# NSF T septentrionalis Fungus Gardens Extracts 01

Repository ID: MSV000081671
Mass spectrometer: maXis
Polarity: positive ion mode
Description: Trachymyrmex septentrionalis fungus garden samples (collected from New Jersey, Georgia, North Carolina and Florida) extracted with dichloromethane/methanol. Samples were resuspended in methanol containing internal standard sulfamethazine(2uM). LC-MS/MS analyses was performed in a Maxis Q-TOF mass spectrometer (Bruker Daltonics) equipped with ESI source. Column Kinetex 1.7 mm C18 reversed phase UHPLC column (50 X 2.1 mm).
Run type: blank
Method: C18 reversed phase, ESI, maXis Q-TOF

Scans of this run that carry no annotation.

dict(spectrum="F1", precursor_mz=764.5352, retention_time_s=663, peak_list=[
    (233.2199,7),
    (327.0799,8),
    (356.0595,6),
    (363.3415,5),
    (453.2235,10),
    (454.2229,7),
    (503.3240,6),
    (577.3400,10),
    (579.3552,61),
    (580.3610,19),
    (586.0933,8),
    (705.5044,100),
    (706.5029,25),
    (707.5099,13),
    (724.5101,6),
    (725.4963,5),
    (732.6193,5),
    (762.5870,7)
])

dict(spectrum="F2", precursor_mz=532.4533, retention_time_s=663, peak_list=[
    (169.9855,8),
    (193.1953,10),
    (227.0279,6),
    (240.1508,8),
    (279.2827,9),
    (289.2812,6),
    (298.2770,9),
    (299.0714,8),
    (327.2651,7),
    (357.3703,5),
    (364.3866,6),
    (380.3862,5),
    (469.9748,5),
    (483.5005,5),
    (529.4581,5),
    (529.5485,6),
    (530.5579,5),
    (532.4491,100)
])

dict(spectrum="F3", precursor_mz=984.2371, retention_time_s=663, peak_list=[
    (223.0655,24),
    (239.0967,41),
    (299.0630,27),
    (355.0708,100),
    (356.0672,33),
    (359.0226,50),
    (360.0290,29),
    (415.0382,58),
    (418.9926,22),
    (430.0890,22),
    (475.0011,35),
    (476.0020,32),
    (490.0602,36),
    (563.0826,24),
    (565.0750,21),
    (637.0982,20),
    (655.1199,24),
    (930.2178,23)
])

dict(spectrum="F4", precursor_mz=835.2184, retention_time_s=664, peak_list=[
    (215.1635,15),
    (223.0662,14),
    (260.9686,14),
    (285.0110,15),
    (297.0830,15),
    (299.0567,21),
    (303.0161,14),
    (355.0682,100),
    (356.0695,63),
    (359.0248,41),
    (360.0175,15),
    (373.0973,15),
    (374.0849,26),
    (431.0909,31),
    (561.9554,13),
    (598.3923,16),
    (808.0072,21),
    (833.6650,17)
])

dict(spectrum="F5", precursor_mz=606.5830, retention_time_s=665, peak_list=[
    (184.1730,15),
    (189.0347,12),
    (236.2395,52),
    (239.0068,17),
    (250.2541,12),
    (268.2817,13),
    (271.1556,25),
    (283.2598,15),
    (336.3242,18),
    (350.3386,51),
    (350.3809,19),
    (351.3494,12),
    (353.3568,11),
    (364.3540,100),
    (365.3606,32),
    (390.3746,11),
    (437.4126,11),
    (604.4648,20)
])

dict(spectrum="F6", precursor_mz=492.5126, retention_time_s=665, peak_list=[
    (250.7953,6),
    (281.0620,6),
    (321.8058,8),
    (340.3035,7),
    (381.1432,6),
    (381.7891,10),
    (387.3315,6),
    (410.4366,100),
    (411.4373,54),
    (412.4291,11),
    (430.8041,4),
    (471.9721,6),
    (489.4675,4),
    (490.4399,12),
    (492.5099,90)
])

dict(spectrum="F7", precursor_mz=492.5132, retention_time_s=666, peak_list=[
    (194.1534,7),
    (243.2840,8),
    (280.8704,7),
    (315.0710,10),
    (318.7909,6),
    (396.3571,7),
    (397.1851,6),
    (410.4354,100),
    (411.4336,36),
    (412.4167,5),
    (420.3639,9),
    (489.3614,7),
    (489.4125,7),
    (489.5270,5),
    (490.3030,10),
    (490.4089,7),
    (490.4386,11),
    (492.5149,49)
])

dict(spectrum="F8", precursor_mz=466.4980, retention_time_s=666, peak_list=[
    (227.0618,5),
    (228.2665,6),
    (242.0493,7),
    (256.3117,5),
    (273.0703,9),
    (281.3086,5),
    (282.0973,7),
    (311.1347,8),
    (395.1398,11),
    (413.8070,4),
    (445.2543,6),
    (449.2829,4),
    (450.4060,4),
    (454.0749,4),
    (458.9860,5),
    (464.3299,3),
    (464.4168,7),
    (466.5006,100)
])

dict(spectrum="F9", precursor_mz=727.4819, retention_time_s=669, peak_list=[
    (195.0040,3),
    (280.2589,2),
    (324.2871,1),
    (328.0941,1),
    (363.3529,1),
    (448.2340,3),
    (449.2385,2),
    (455.2240,2),
    (537.5005,3),
    (538.4889,3),
    (579.3845,2),
    (580.3517,2),
    (582.3542,1),
    (706.4986,2),
    (707.5168,2),
    (708.5167,1),
    (725.4689,4),
    (727.4830,100)
])

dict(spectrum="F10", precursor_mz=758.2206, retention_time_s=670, peak_list=[
    (195.0015,22),
    (225.0431,30),
    (239.0933,35),
    (281.0490,100),
    (288.0096,21),
    (299.0618,90),
    (300.0635,44),
    (327.2393,30),
    (355.0724,70),
    (359.0332,27),
    (360.0292,30),
    (362.3412,21),
    (415.0365,54),
    (417.0479,23),
    (429.0881,34),
    (754.6147,21),
    (755.5074,79),
    (756.5121,49)
])

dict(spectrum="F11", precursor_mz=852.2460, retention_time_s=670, peak_list=[
    (239.1012,12),
    (286.0111,20),
    (299.0620,33),
    (303.0184,10),
    (341.0164,11),
    (355.0740,36),
    (359.0241,14),
    (400.9937,13),
    (429.0731,10),
    (430.1328,12),
    (461.9532,10),
    (549.0244,11),
    (701.5737,10),
    (807.9963,100),
    (808.0897,12),
    (809.0110,19),
    (850.0692,13),
    (850.5413,12)
])

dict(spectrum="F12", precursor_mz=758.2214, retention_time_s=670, peak_list=[
    (225.0404,12),
    (239.0989,24),
    (281.0480,18),
    (299.0619,100),
    (300.0622,17),
    (301.0584,14),
    (341.0146,16),
    (344.9822,24),
    (355.0693,31),
    (359.0239,40),
    (360.0283,20),
    (361.0318,13),
    (402.0051,11),
    (415.0355,14),
    (429.0854,24),
    (755.5024,14),
    (756.5007,19),
    (756.5367,15)
])

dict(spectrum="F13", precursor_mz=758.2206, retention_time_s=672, peak_list=[
    (225.0456,29),
    (227.0217,10),
    (239.0943,48),
    (281.0500,28),
    (282.0475,13),
    (299.0608,100),
    (300.0615,29),
    (341.0219,19),
    (344.9715,14),
    (355.0736,27),
    (359.0267,44),
    (360.0272,19),
    (361.0247,11),
    (415.0390,41),
    (416.0366,23),
    (429.0904,22),
    (430.0936,11),
    (504.1033,10)
])

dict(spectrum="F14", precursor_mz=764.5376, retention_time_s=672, peak_list=[
    (240.0975,4),
    (281.0460,9),
    (327.0846,4),
    (361.0345,7),
    (383.1370,5),
    (453.2168,22),
    (579.3604,56),
    (580.3631,15),
    (704.4799,5),
    (705.5008,100),
    (706.5027,36),
    (707.5021,13),
    (727.4859,6)
])

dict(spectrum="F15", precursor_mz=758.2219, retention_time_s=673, peak_list=[
    (221.0831,14),
    (225.0422,31),
    (239.0952,29),
    (281.0504,38),
    (299.0618,100),
    (300.0615,23),
    (301.0590,11),
    (341.0194,42),
    (344.9737,10),
    (355.0687,46),
    (356.0697,11),
    (359.0278,58),
    (360.0295,25),
    (415.0370,45),
    (416.0338,16),
    (417.0384,10),
    (429.0911,23),
    (430.0894,13)
])

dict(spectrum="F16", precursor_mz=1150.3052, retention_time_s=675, peak_list=[
    (223.0659,14),
    (224.0635,14),
    (281.0511,17),
    (297.0777,14),
    (299.0622,28),
    (355.0689,100),
    (356.0739,36),
    (357.0677,31),
    (359.0261,16),
    (360.0306,14),
    (371.1044,62),
    (372.0977,22),
    (373.0914,23),
    (429.0921,55),
    (430.0946,25),
    (431.0905,21),
    (445.1188,36),
    (446.1189,13)
])

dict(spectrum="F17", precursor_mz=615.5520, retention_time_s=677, peak_list=[
    (239.0928,57),
    (241.0971,34),
    (283.0461,33),
    (285.0122,44),
    (286.0126,68),
    (287.0079,83),
    (299.0644,29),
    (300.0591,52),
    (301.0580,95),
    (332.2913,73),
    (355.0692,58),
    (356.0736,33),
    (357.0687,100),
    (358.0653,55),
    (359.0752,33),
    (402.9777,52),
    (417.0374,27),
    (615.5538,38)
])

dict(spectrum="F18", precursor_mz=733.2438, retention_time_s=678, peak_list=[
    (237.0788,100),
    (238.0800,24),
    (239.0774,11),
    (311.0974,6)
])

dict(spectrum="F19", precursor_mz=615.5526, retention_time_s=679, peak_list=[
    (239.0979,54),
    (240.0975,62),
    (266.9999,30),
    (285.0119,74),
    (286.0142,94),
    (287.0061,46),
    (300.0614,64),
    (301.0599,57),
    (332.2897,71),
    (333.2976,40),
    (355.0698,52),
    (356.0714,100),
    (357.0680,90),
    (358.0695,51),
    (402.9835,47),
    (417.0341,40),
    (420.9847,38),
    (613.5360,34)
])

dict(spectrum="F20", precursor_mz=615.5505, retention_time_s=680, peak_list=[
    (239.0992,28),
    (240.0979,45),
    (267.0010,31),
    (267.9986,20),
    (281.0521,20),
    (285.0090,22),
    (286.0086,31),
    (287.0072,76),
    (299.0591,30),
    (301.0581,54),
    (332.2949,63),
    (333.2897,22),
    (355.0685,19),
    (357.0673,100),
    (358.0694,38),
    (402.9747,19),
    (415.0376,25),
    (615.5504,30)
])

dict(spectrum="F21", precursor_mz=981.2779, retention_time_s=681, peak_list=[
    (225.0383,20),
    (239.0922,37),
    (285.0095,16),
    (297.1140,12),
    (299.0613,56),
    (300.0593,17),
    (341.0144,15),
    (344.9819,15),
    (355.0708,100),
    (356.0664,24),
    (359.0261,64),
    (360.0285,22),
    (371.0995,22),
    (415.0375,19),
    (429.0909,41),
    (430.0890,27),
    (503.1039,27),
    (504.1059,15)
])

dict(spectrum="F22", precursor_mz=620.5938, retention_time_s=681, peak_list=[
    (240.1762,8),
    (240.2345,12),
    (280.7063,11),
    (361.1702,11),
    (364.2786,8),
    (364.3611,100),
    (365.3565,30),
    (382.3623,9),
    (417.2441,9),
    (437.3793,9),
    (458.3914,9),
    (497.4610,14),
    (507.3352,10),
    (575.5741,13),
    (603.7407,11),
    (618.1656,8),
    (618.3815,14),
    (618.5555,11)
])

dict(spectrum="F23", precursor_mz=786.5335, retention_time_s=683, peak_list=[
    (311.1530,17),
    (333.2525,12),
    (355.0774,10),
    (495.2638,21),
    (529.3876,11),
    (551.3260,45),
    (552.3280,27),
    (579.3568,22),
    (607.3864,29),
    (608.3844,26),
    (663.4811,11),
    (664.4533,20),
    (705.4998,16),
    (706.4960,18),
    (727.4776,100),
    (728.4830,52),
    (783.8677,13),
    (784.2183,16)
])

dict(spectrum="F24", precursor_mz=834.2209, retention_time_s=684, peak_list=[
    (223.0649,34),
    (281.0522,17),
    (286.0085,7),
    (299.0604,32),
    (300.0606,7),
    (341.0171,9),
    (355.0702,100),
    (356.0678,43),
    (357.0715,9),
    (358.0652,8),
    (359.0302,25),
    (360.0255,18),
    (361.0234,11),
    (371.1093,12),
    (373.0845,16),
    (429.0885,20),
    (430.0909,11),
    (579.3680,10)
])

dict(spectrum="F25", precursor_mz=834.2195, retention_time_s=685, peak_list=[
    (223.0624,33),
    (224.0682,10),
    (225.0426,20),
    (281.0520,10),
    (282.0512,6),
    (285.0098,15),
    (297.0828,6),
    (299.0619,37),
    (300.0622,11),
    (355.0707,100),
    (356.0725,29),
    (357.0696,29),
    (359.0261,23),
    (360.0302,13),
    (371.1015,13),
    (373.0851,10),
    (429.0888,18),
    (430.0912,10)
])

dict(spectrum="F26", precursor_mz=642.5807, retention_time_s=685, peak_list=[
    (265.1909,18),
    (271.2376,26),
    (364.3660,60),
    (370.2627,15),
    (386.3405,100),
    (387.3425,42),
    (421.2178,16),
    (421.2889,17),
    (437.2965,20),
    (475.4024,23),
    (545.3818,21),
    (595.4418,19),
    (617.9229,16),
    (639.5237,16),
    (640.4018,31),
    (640.4439,13),
    (640.5208,21),
    (640.5928,21)
])

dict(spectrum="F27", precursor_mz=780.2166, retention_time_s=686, peak_list=[
    (224.0692,31),
    (286.0053,50),
    (299.0607,66),
    (300.0647,29),
    (301.0570,32),
    (343.0140,26),
    (355.0689,77),
    (356.0701,65),
    (357.0689,100),
    (358.0684,33),
    (359.0330,34),
    (360.0262,41),
    (361.0283,54),
    (373.0995,18),
    (374.0884,23),
    (430.0935,20),
    (431.0932,19),
    (777.6290,21)
])

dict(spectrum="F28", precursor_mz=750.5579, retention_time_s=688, peak_list=[
    (203.0374,12),
    (305.1001,16),
    (362.3510,16),
    (408.3282,17),
    (423.3424,17),
    (423.4325,11),
    (424.1898,13),
    (470.2245,11),
    (487.1784,11),
    (551.3068,11),
    (570.0540,12),
    (579.3665,33),
    (580.3802,14),
    (589.3654,12),
    (705.5063,100),
    (706.5027,76),
    (733.5210,13),
    (748.5096,14)
])

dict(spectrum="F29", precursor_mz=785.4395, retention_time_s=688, peak_list=[
    (204.1108,12),
    (215.0515,9),
    (243.0630,15),
    (280.2340,9),
    (289.0002,9),
    (327.0698,9),
    (327.1644,9),
    (453.2083,12),
    (567.3568,8),
    (579.3554,19),
    (705.4963,16),
    (706.5043,15),
    (727.4813,100),
    (727.6226,9),
    (728.4813,69),
    (729.4815,11),
    (783.1912,16),
    (783.5413,15)
])

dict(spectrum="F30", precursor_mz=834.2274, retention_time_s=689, peak_list=[
    (223.0657,36),
    (225.0431,47),
    (239.0980,38),
    (281.0543,54),
    (283.0658,23),
    (299.0658,88),
    (355.0697,100),
    (356.0688,88),
    (357.0656,71),
    (359.0269,64),
    (373.0782,28),
    (415.0372,29),
    (416.0403,49),
    (420.0040,23),
    (429.0951,26),
    (706.5079,26),
    (815.4149,30),
    (831.6763,28)
])

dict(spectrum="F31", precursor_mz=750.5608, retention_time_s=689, peak_list=[
    (212.0802,18),
    (279.0810,17),
    (301.2069,14),
    (454.2157,17),
    (490.3650,13),
    (579.3536,53),
    (580.3672,30),
    (597.5692,15),
    (614.5456,15),
    (623.4321,12),
    (661.4500,14),
    (662.4573,12),
    (705.0402,13),
    (705.4998,100),
    (706.5156,56),
    (707.4933,15),
    (707.5425,13),
    (733.5358,20)
])

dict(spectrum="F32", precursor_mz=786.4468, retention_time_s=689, peak_list=[
    (321.2073,6),
    (355.0664,7),
    (371.2423,9),
    (453.2210,11),
    (517.0206,6),
    (616.4993,8),
    (705.5015,19),
    (706.5071,15),
    (727.4247,6),
    (727.4783,100),
    (727.5367,16),
    (728.4836,39),
    (729.4300,6),
    (729.4963,20),
    (730.4612,8),
    (783.1924,10),
    (784.1205,9),
    (784.1876,7)
])

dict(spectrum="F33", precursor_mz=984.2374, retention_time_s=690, peak_list=[
    (221.0806,24),
    (225.0421,39),
    (239.0917,32),
    (299.0593,100),
    (300.0586,23),
    (341.0162,36),
    (355.0702,90),
    (356.0744,30),
    (357.0569,38),
    (359.0221,35),
    (400.9774,26),
    (429.0957,61),
    (430.0932,26),
    (475.0062,47),
    (489.0483,34),
    (549.0270,30),
    (563.0844,23),
    (564.0753,25)
])

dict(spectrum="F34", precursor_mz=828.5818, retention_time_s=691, peak_list=[
    (221.0798,25),
    (281.0499,20),
    (299.0673,19),
    (300.0600,29),
    (325.0600,21),
    (355.0696,67),
    (359.0300,45),
    (373.0785,21),
    (415.0288,34),
    (546.3828,16),
    (579.3521,100),
    (580.3669,26),
    (639.2922,19),
    (705.4962,67),
    (706.5003,80),
    (707.5168,36),
    (734.3721,19),
    (828.5798,19)
])

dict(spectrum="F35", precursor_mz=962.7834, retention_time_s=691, peak_list=[
    (279.2248,11),
    (309.2820,100),
    (310.2824,14),
    (311.2938,99),
    (312.3005,46),
    (313.3122,21),
    (315.1387,12),
    (353.3091,13),
    (411.2614,13),
    (551.5143,11),
    (595.3992,11),
    (896.7448,11),
    (900.7265,15),
    (901.7290,11),
    (959.2247,18),
    (959.6807,14),
    (960.6713,17),
    (962.7869,20)
])

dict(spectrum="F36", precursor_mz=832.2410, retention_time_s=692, peak_list=[
    (225.0424,11),
    (239.0963,32),
    (281.0550,13),
    (283.0497,11),
    (299.0617,52),
    (341.0170,13),
    (344.9800,13),
    (355.0704,100),
    (356.0682,41),
    (357.0683,16),
    (359.0274,27),
    (361.0279,11),
    (415.0403,24),
    (416.0376,12),
    (430.0887,11),
    (579.3619,13),
    (705.4954,22),
    (706.5040,12)
])

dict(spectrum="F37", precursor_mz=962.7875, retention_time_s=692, peak_list=[
    (240.1264,6),
    (254.1683,6),
    (289.2025,4),
    (296.0616,5),
    (309.2787,100),
    (310.2755,7),
    (311.2948,64),
    (355.3145,5),
    (359.0184,5),
    (548.8544,7),
    (705.4998,5),
    (895.7354,5),
    (899.7140,13),
    (900.7011,13),
    (901.7371,5),
    (909.7487,7),
    (959.6905,6),
    (960.6608,10)
])

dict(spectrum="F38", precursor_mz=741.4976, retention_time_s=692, peak_list=[
    (203.0233,9),
    (268.2231,21),
    (440.4069,12),
    (453.2034,17),
    (454.2323,12),
    (470.2238,10),
    (474.2707,10),
    (490.4264,15),
    (514.3444,12),
    (549.4852,15),
    (643.0197,20),
    (652.4291,12),
    (659.4420,16),
    (701.4623,11),
    (738.5016,10),
    (739.4203,12),
    (739.4708,13),
    (741.5048,100)
])

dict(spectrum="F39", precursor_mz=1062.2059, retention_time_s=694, peak_list=[
    (1003.2484,100),
    (1004.2446,87),
    (1005.2485,65),
    (1006.2393,47),
    (1007.2476,24),
    (1008.2200,6)
])

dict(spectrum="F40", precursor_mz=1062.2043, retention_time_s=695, peak_list=[
    (230.1073,9),
    (355.0744,5),
    (429.0941,7),
    (505.0967,4),
    (991.8979,4),
    (1003.2434,92),
    (1004.2435,100),
    (1005.2373,96),
    (1005.3708,5),
    (1006.2455,25),
    (1007.2234,15),
    (1007.3182,5),
    (1008.2303,13),
    (1009.2619,7)
])

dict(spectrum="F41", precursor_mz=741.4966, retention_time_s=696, peak_list=[
    (194.1549,8),
    (247.1131,6),
    (299.0603,10),
    (345.2879,8),
    (357.0490,8),
    (359.0344,12),
    (364.3611,7),
    (377.1722,7),
    (394.6884,10),
    (418.9971,9),
    (423.1914,6),
    (484.1503,7),
    (534.9726,7),
    (570.4680,6),
    (598.2646,7),
    (737.5135,6),
    (739.4779,18),
    (741.4973,100)
])

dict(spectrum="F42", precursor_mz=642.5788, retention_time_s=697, peak_list=[
    (198.1847,8),
    (239.0955,9),
    (247.2428,6),
    (336.3196,17),
    (358.3099,21),
    (363.7299,7),
    (364.3634,43),
    (386.3406,60),
    (387.3365,17),
    (473.3170,7),
    (473.3899,7),
    (515.9082,10),
    (583.5364,6),
    (621.2682,6),
    (639.5488,6),
    (640.5317,6),
    (640.5795,15),
    (642.5792,100)
])

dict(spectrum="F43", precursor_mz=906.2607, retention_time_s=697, peak_list=[
    (221.0869,26),
    (225.0406,21),
    (226.0381,22),
    (239.0950,78),
    (267.0014,13),
    (281.0473,17),
    (299.0574,29),
    (341.0117,13),
    (345.9781,14),
    (355.0735,80),
    (356.0726,28),
    (357.0694,20),
    (359.0287,72),
    (415.0373,34),
    (429.0883,100),
    (430.0929,36),
    (491.0601,14),
    (904.5889,11)
])

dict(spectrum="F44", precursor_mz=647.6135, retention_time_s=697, peak_list=[
    (225.2038,4),
    (282.2881,5),
    (307.1742,6),
    (310.3119,6),
    (364.3569,100),
    (365.3635,26),
    (366.3633,11),
    (367.3639,4),
    (643.5875,5),
    (644.5834,5),
    (644.6212,4),
    (645.5935,5)
])

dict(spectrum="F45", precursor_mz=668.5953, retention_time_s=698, peak_list=[
    (225.0613,12),
    (293.1801,16),
    (341.0191,12),
    (355.0617,11),
    (364.3557,41),
    (365.3630,10),
    (386.3433,38),
    (388.3613,11),
    (419.8632,16),
    (472.4030,13),
    (486.3760,12),
    (502.4322,13),
    (585.5219,10),
    (603.5448,13),
    (610.5964,10),
    (665.5665,45),
    (666.5734,25),
    (668.5906,100)
])

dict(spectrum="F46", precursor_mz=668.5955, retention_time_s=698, peak_list=[
    (205.0462,8),
    (266.1859,7),
    (287.1951,7),
    (341.0207,11),
    (364.3550,20),
    (365.3547,15),
    (370.2161,7),
    (386.3381,24),
    (409.1412,7),
    (446.3641,8),
    (453.3418,7),
    (480.9803,7),
    (499.4665,7),
    (630.5438,7),
    (652.9893,8),
    (665.5721,16),
    (666.5848,8),
    (668.5944,100)
])

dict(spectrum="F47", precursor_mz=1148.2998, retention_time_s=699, peak_list=[
    (223.0656,19),
    (225.0584,19),
    (297.0795,20),
    (299.0620,21),
    (341.0246,31),
    (355.0695,100),
    (356.0698,25),
    (357.0686,23),
    (359.0281,31),
    (371.1018,62),
    (372.0968,27),
    (373.0797,18),
    (429.0854,89),
    (430.0875,51),
    (431.0940,24),
    (432.0930,16),
    (445.1207,27),
    (503.1042,19)
])

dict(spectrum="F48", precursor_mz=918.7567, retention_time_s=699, peak_list=[
    (183.1771,12),
    (198.1539,17),
    (199.1193,11),
    (214.1286,12),
    (215.0902,12),
    (217.1025,31),
    (218.1304,15),
    (258.2305,15),
    (273.2352,14),
    (309.2767,89),
    (310.2790,27),
    (311.2925,100),
    (312.2922,17),
    (407.2411,13),
    (513.0235,14),
    (686.4596,14),
    (898.6179,13),
    (915.2032,15)
])

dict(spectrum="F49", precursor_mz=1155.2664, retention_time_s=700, peak_list=[
    (239.1041,12),
    (355.0713,63),
    (356.0698,35),
    (357.0664,28),
    (358.0675,11),
    (360.0379,10),
    (361.0308,14),
    (372.0950,18),
    (374.0964,14),
    (429.0866,21),
    (430.0892,24),
    (431.0809,25),
    (432.0888,18),
    (433.0855,14),
    (445.1302,14),
    (505.0995,13),
    (1153.2605,75),
    (1155.2557,100)
])

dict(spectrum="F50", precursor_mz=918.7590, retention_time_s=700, peak_list=[
    (213.1106,22),
    (215.1305,16),
    (218.1100,9),
    (244.2104,8),
    (247.2425,8),
    (283.2703,9),
    (309.2782,91),
    (310.2837,17),
    (311.2954,100),
    (312.2967,21),
    (319.2241,8),
    (340.3196,10),
    (353.3041,14),
    (381.1952,10),
    (577.4229,10),
    (915.7038,10),
    (916.7104,8),
    (918.7593,16)
])

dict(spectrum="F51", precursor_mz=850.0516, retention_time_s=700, peak_list=[
    (225.0421,14),
    (264.2241,7),
    (268.1367,11),
    (286.0060,8),
    (299.0612,14),
    (311.2881,8),
    (355.0726,26),
    (359.0247,10),
    (467.2325,8),
    (500.4690,8),
    (561.4062,8),
    (567.3928,8),
    (705.4993,15),
    (727.4795,15),
    (728.4879,9),
    (729.4913,9),
    (808.0044,100),
    (808.9966,13)
])

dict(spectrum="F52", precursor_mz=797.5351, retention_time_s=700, peak_list=[
    (195.0032,100),
    (220.1090,14),
    (223.1438,16),
    (225.2565,13),
    (277.2142,12),
    (279.2677,12),
    (452.2124,15),
    (580.3672,12),
    (585.5098,14),
    (604.5379,19),
    (625.5034,13),
    (645.5656,19),
    (706.5148,14),
    (727.4844,46),
    (728.4807,31),
    (794.4102,13),
    (795.5493,12),
    (795.6338,15)
])

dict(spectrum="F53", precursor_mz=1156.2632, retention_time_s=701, peak_list=[
    (225.0468,7),
    (297.0790,7),
    (299.0675,9),
    (355.0706,52),
    (356.0695,11),
    (357.0707,11),
    (358.0656,7),
    (359.0272,7),
    (371.1003,10),
    (372.1028,11),
    (373.0993,7),
    (429.0902,15),
    (430.0923,8),
    (431.0882,9),
    (1153.2618,87),
    (1154.2578,100),
    (1154.6472,8),
    (1156.2540,98)
])

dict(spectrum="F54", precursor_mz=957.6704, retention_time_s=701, peak_list=[
    (225.0457,12),
    (237.0771,14),
    (239.0775,11),
    (255.0715,14),
    (256.0765,11),
    (299.0703,12),
    (301.0563,12),
    (355.0674,32),
    (359.0362,10),
    (365.3787,12),
    (373.0974,11),
    (373.3779,12),
    (442.3687,16),
    (898.7958,14),
    (899.7038,100),
    (899.9725,11),
    (900.7050,47),
    (901.7042,12)
])

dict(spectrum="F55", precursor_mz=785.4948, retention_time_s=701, peak_list=[
    (173.1324,7),
    (187.0583,6),
    (253.1586,6),
    (334.3076,7),
    (607.4194,8),
    (638.4911,7),
    (727.4867,49),
    (728.4794,37),
    (728.5532,7),
    (768.4773,7),
    (768.9841,6),
    (781.4976,6),
    (782.2086,9),
    (783.1828,13),
    (783.4456,6),
    (783.5355,8),
    (783.8866,6),
    (785.4906,100)
])

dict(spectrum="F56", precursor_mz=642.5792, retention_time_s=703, peak_list=[
    (231.0197,5),
    (267.1719,6),
    (336.3252,4),
    (338.3288,4),
    (346.1574,4),
    (355.0607,5),
    (356.0652,6),
    (362.3050,7),
    (364.3541,84),
    (386.3376,82),
    (387.3393,23),
    (388.3491,12),
    (456.3111,8),
    (457.1880,5),
    (575.5048,5),
    (640.5784,6),
    (640.9001,6),
    (642.5780,100)
])

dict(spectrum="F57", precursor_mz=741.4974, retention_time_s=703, peak_list=[
    (171.1159,3),
    (191.0669,2),
    (259.2461,3),
    (360.0331,2),
    (420.2166,3),
    (454.2235,4),
    (478.9696,3),
    (575.3456,2),
    (580.3741,2),
    (642.4759,3),
    (647.5981,2),
    (685.4195,2),
    (699.5065,2),
    (720.1592,3),
    (721.5105,4),
    (739.4945,7),
    (739.6235,3),
    (741.4991,100)
])

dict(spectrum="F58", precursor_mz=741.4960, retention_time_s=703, peak_list=[
    (185.1318,2),
    (194.9996,3),
    (252.0513,2),
    (454.2284,2),
    (456.3167,2),
    (468.3780,2),
    (493.4293,2),
    (573.5480,2),
    (595.3859,3),
    (596.3864,2),
    (656.5090,2),
    (719.4926,2),
    (720.5323,2),
    (721.5190,3),
    (738.4778,3),
    (739.4686,4),
    (739.5626,2),
    (741.4987,100)
])

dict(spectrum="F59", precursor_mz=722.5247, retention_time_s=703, peak_list=[
    (327.0804,14),
    (328.0719,5),
    (453.2167,20),
    (454.2210,11),
    (467.2387,5),
    (579.3551,71),
    (580.3766,18),
    (581.3487,6),
    (593.3736,8),
    (595.3884,5),
    (705.4984,100),
    (706.5008,39),
    (707.5161,15),
    (708.5102,5),
    (719.5036,9),
    (719.5554,4),
    (720.5103,5)
])

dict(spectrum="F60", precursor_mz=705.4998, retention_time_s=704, peak_list=[
    (251.0550,6),
    (310.3062,7),
    (327.0760,36),
    (328.0869,12),
    (356.0645,10),
    (357.2681,5),
    (377.1661,5),
    (439.2000,6),
    (453.2163,96),
    (454.2212,13),
    (454.3615,7),
    (536.5459,7),
    (579.3598,100),
    (580.3597,30),
    (581.3688,10),
    (647.4684,8),
    (703.5826,6),
    (705.5030,96)
])
